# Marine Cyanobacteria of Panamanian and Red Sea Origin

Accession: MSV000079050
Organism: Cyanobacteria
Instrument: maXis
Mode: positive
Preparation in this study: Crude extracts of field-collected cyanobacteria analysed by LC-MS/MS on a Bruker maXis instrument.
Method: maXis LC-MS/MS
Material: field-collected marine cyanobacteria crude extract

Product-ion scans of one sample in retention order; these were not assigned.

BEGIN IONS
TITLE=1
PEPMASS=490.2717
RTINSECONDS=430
227.027 999
275.202 800
234.154 768
355.121 747
161.135 652
488.298 631
293.130 621
484.815 621
236.124 610
377.258 568
227.204 547
428.222 536
135.113 526
476.324 515
327.185 494
119.086 484
177.125 484
393.099 484
368.200 442
309.172 431
311.168 431
END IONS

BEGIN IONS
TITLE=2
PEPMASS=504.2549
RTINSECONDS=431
504.249 999
452.238 70
453.236 48
131.047 39
444.225 39
470.238 36
421.295 31
204.055 30
272.202 29
451.241 29
157.101 28
311.233 27
404.291 27
393.164 26
410.229 26
133.103 25
147.116 25
329.249 25
161.100 24
487.296 24
502.220 23
444.311 22
501.314 22
209.136 22
403.280 22
167.041 22
199.147 20
248.049 19
121.065 19
221.123 19
107.085 19
159.129 19
425.836 19
106.072 18
409.230 18
186.048 18
END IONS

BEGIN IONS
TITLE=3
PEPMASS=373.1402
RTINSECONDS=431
293.210 999
294.212 127
373.135 111
327.183 103
371.282 54
345.198 52
271.225 52
149.136 50
328.195 41
167.083 39
107.087 36
217.190 33
311.180 33
279.235 32
231.220 32
125.131 31
END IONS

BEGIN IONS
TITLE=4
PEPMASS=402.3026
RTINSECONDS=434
402.299 999
133.097 97
173.129 83
141.074 79
147.120 73
320.252 72
183.115 68
199.140 65
225.146 59
204.084 59
303.146 59
194.120 56
169.113 55
93.069 54
304.260 54
148.057 53
148.083 53
149.101 53
60.968 52
105.071 52
223.103 51
185.136 49
129.017 46
227.197 45
149.135 45
139.001 44
109.060 43
109.106 43
343.208 43
355.218 42
174.136 41
271.157 41
327.237 41
339.224 41
117.069 40
131.086 39
END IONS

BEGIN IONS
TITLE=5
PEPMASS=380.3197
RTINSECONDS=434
348.290 999
380.315 277
349.293 248
170.154 167
153.126 113
135.117 87
95.085 78
171.157 77
152.141 62
109.101 56
111.084 55
193.154 49
360.986 49
262.250 47
129.074 46
280.266 46
378.266 43
149.096 41
319.220 41
161.134 38
184.133 36
112.084 35
281.274 34
105.070 34
282.096 32
350.296 32
348.388 31
END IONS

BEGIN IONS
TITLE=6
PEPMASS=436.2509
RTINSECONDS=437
436.246 999
376.226 158
433.297 138
179.177 126
263.242 106
377.286 106
338.276 103
223.082 99
355.283 97
136.125 91
357.175 88
213.032 87
194.841 83
170.996 81
121.104 80
129.023 80
163.151 77
192.130 77
267.182 77
163.063 73
197.136 73
227.105 73
171.112 72
224.085 69
359.211 69
355.990 66
149.064 64
245.236 62
134.104 61
417.188 61
189.164 58
282.249 57
337.274 54
119.081 51
END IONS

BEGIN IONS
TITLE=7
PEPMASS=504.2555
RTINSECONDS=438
504.249 999
444.228 60
446.230 20
452.231 13
131.048 11
447.222 10
445.234 9
501.738 8
458.305 7
119.083 7
453.240 7
485.259 6
105.066 6
444.318 6
356.147 5
133.098 5
231.063 5
END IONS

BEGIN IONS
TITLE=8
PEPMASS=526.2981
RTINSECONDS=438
494.265 999
174.091 397
495.271 340
496.264 330
210.067 309
193.041 260
310.255 250
195.037 245
443.290 196
147.078 191
183.057 190
211.052 177
526.295 165
380.257 163
131.084 141
91.058 132
236.199 126
476.255 126
416.237 121
185.055 113
432.261 113
524.197 107
212.058 105
498.265 105
523.214 105
453.252 104
194.040 93
228.079 93
246.084 93
248.087 93
442.258 87
436.250 86
452.262 86
418.236 85
434.252 81
523.251 81
END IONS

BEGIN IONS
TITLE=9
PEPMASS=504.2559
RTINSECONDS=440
504.249 999
444.227 43
445.230 18
446.228 15
452.237 7
131.049 7
444.311 6
451.262 5
END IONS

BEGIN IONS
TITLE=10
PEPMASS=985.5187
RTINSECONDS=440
504.249 999
506.245 332
505.251 329
507.250 79
END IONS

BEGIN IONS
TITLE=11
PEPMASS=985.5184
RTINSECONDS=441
504.250 999
506.246 349
505.251 275
507.248 72
END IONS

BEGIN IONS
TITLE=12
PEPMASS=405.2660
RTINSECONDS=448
405.260 999
123.081 125
145.101 109
231.033 91
191.070 86
135.083 82
201.132 80
221.112 80
386.230 80
343.198 74
173.077 73
151.150 65
142.083 57
293.140 56
345.159 56
111.080 55
403.172 50
362.919 49
END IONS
